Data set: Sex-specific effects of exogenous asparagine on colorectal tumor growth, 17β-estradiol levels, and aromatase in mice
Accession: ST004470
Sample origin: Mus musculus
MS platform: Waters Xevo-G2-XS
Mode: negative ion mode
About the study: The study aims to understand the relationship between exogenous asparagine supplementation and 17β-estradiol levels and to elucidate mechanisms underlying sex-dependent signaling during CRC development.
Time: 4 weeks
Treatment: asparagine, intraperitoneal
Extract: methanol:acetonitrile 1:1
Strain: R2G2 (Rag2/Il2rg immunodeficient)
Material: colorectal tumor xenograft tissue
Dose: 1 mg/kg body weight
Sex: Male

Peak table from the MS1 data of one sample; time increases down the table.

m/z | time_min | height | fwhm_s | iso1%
209.152 | 0.55 | 3.5e3 | 2 | -
331.262 | 0.55 | 3.4e3 | 2 | -
181.158 | 0.55 | 3.2e3 | 3 | -
269.136 | 0.55 | 3.1e3 | 2 | -
307.261 | 0.55 | 3.0e3 | 3 | -
443.334 | 0.55 | 2.7e3 | 2 | -
570.506 | 0.55 | 2.7e3 | 3 | -
248.042 | 0.55 | 2.6e3 | 2 | -
622.540 | 0.55 | 2.1e3 | 1 | -
292.056 | 0.55 | 1.8e3 | 5 | -
391.254 | 0.55 | 1.8e3 | 2 | -
221.154 | 0.56 | 8.5e3 | 3 | -
285.221 | 0.56 | 7.1e3 | 4 | -
508.470 | 0.56 | 7.0e3 | 2 | 36
568.493 | 0.56 | 6.9e3 | 3 | 43
199.006 | 0.56 | 6.9e3 | 3 | -
207.137 | 0.56 | 6.2e3 | 3 | -
134.005 | 0.56 | 5.6e3 | 2 | -
552.462 | 0.56 | 5.0e3 | 2 | 34
463.303 | 0.56 | 4.8e3 | 2 | -
288.046 | 0.56 | 4.6e3 | 3 | -
197.117 | 0.56 | 4.5e3 | 2 | -
179.069 | 0.56 | 4.1e3 | 2 | -
439.301 | 0.56 | 3.7e3 | 2 | -
703.487 | 0.56 | 3.7e3 | 1 | -
441.319 | 0.56 | 3.6e3 | 2 | -
510.487 | 0.56 | 2.8e3 | 2 | -
144.054 | 0.56 | 2.3e3 | 2 | -
1033.745 | 0.56 | 2.2e3 | 5 | -
293.010 | 0.56 | 2.1e3 | 3 | -
1007.733 | 0.56 | 1.5e3 | 3 | -
379.320 | 0.56 | 1.5e3 | 1 | -
91.029 | 0.56 | 1.3e3 | 1 | -
253.215 | 0.56 | 1.1e4 | 3 | 19
325.309 | 0.56 | 9.2e3 | 3 | 23
389.287 | 0.56 | 7.5e3 | 3 | 24
387.272 | 0.56 | 6.9e3 | 3 | 26
154.062 | 0.56 | 5.0e3 | 2 | -
196.023 | 0.56 | 4.7e3 | 2 | -
318.904 | 0.56 | 4.5e3 | 2 | -
1009.745 | 0.56 | 4.3e3 | 7 | -
116.023 | 0.56 | 3.3e3 | 3 | -
316.906 | 0.56 | 3.3e3 | 2 | -
130.039 | 0.56 | 3.2e3 | 3 | -
566.472 | 0.56 | 2.8e3 | 2 | -
93.033 | 0.56 | 2.4e3 | 1 | -
320.900 | 0.56 | 2.2e3 | 2 | -
411.275 | 0.56 | 2.0e3 | 2 | -
776.639 | 0.56 | 1.9e3 | 2 | -
155.068 | 0.56 | 1.7e3 | 1 | -
317.210 | 0.57 | 5.4e3 | 2 | -
572.476 | 0.57 | 4.9e3 | 4 | -
373.258 | 0.57 | 4.7e3 | 2 | -
152.033 | 0.57 | 4.4e3 | 1 | -
202.059 | 0.57 | 4.2e3 | 3 | -
1008.739 | 0.57 | 2.4e3 | 4 | -
345.242 | 0.57 | 2.1e3 | 2 | -
169.049 | 0.57 | 1.8e3 | 3 | -
381.336 | 0.57 | 1.7e3 | 2 | -
351.289 | 0.57 | 1.6e3 | 1 | -
559.978 | 0.57 | 1.6e3 | 2 | -
132.055 | 0.57 | 1.6e3 | 2 | -
842.092 | 0.57 | 1.4e3 | 2 | -
948.767 | 0.57 | 1.3e3 | 2 | -
468.038 | 0.57 | 1.2e3 | 1 | -
1010.751 | 0.57 | 5.2e3 | 6 | 97
573.480 | 0.57 | 3.8e3 | 3 | 57
1037.774 | 0.57 | 3.3e3 | 11 | -
223.178 | 0.57 | 3.0e3 | 3 | -
1036.765 | 0.57 | 2.7e3 | 7 | -
502.390 | 0.57 | 2.5e3 | 3 | -
876.515 | 0.57 | 2.4e3 | 2 | -
878.532 | 0.57 | 2.2e3 | 2 | -
432.274 | 0.57 | 1.9e3 | 2 | -
764.061 | 0.57 | 1.8e3 | 3 | -
434.292 | 0.57 | 1.7e3 | 1 | -
466.058 | 0.57 | 1.7e3 | 3 | -
509.980 | 0.57 | 1.3e3 | 2 | -
659.971 | 0.57 | 1.3e3 | 1 | -
707.591 | 0.58 | 1.0e4 | 3 | -
758.420 | 0.58 | 9.7e3 | 3 | 45
571.469 | 0.58 | 7.1e3 | 3 | -
683.591 | 0.58 | 4.5e3 | 3 | 49
852.516 | 0.58 | 3.8e3 | 2 | 59
569.448 | 0.58 | 2.6e3 | 2 | -
685.605 | 0.58 | 2.1e3 | 2 | -
629.543 | 0.58 | 1.7e3 | 3 | -
983.727 | 0.58 | 1.7e3 | 5 | -
918.087 | 0.58 | 1.5e3 | 2 | -
95.951 | 0.58 | 1.4e3 | 3 | -
681.573 | 0.59 | 6.3e3 | 3 | 54
165.039 | 0.59 | 6.0e3 | 3 | -
942.738 | 0.59 | 4.3e3 | 3 | 61
149.007 | 0.59 | 3.7e3 | 3 | -
323.255 | 0.59 | 3.5e3 | 2 | -
627.528 | 0.59 | 3.5e3 | 4 | -
500.376 | 0.59 | 3.0e3 | 3 | -
916.722 | 0.59 | 2.6e3 | 3 | 76
968.744 | 0.59 | 2.2e3 | 3 | 59
966.743 | 0.59 | 2.0e3 | 2 | 72
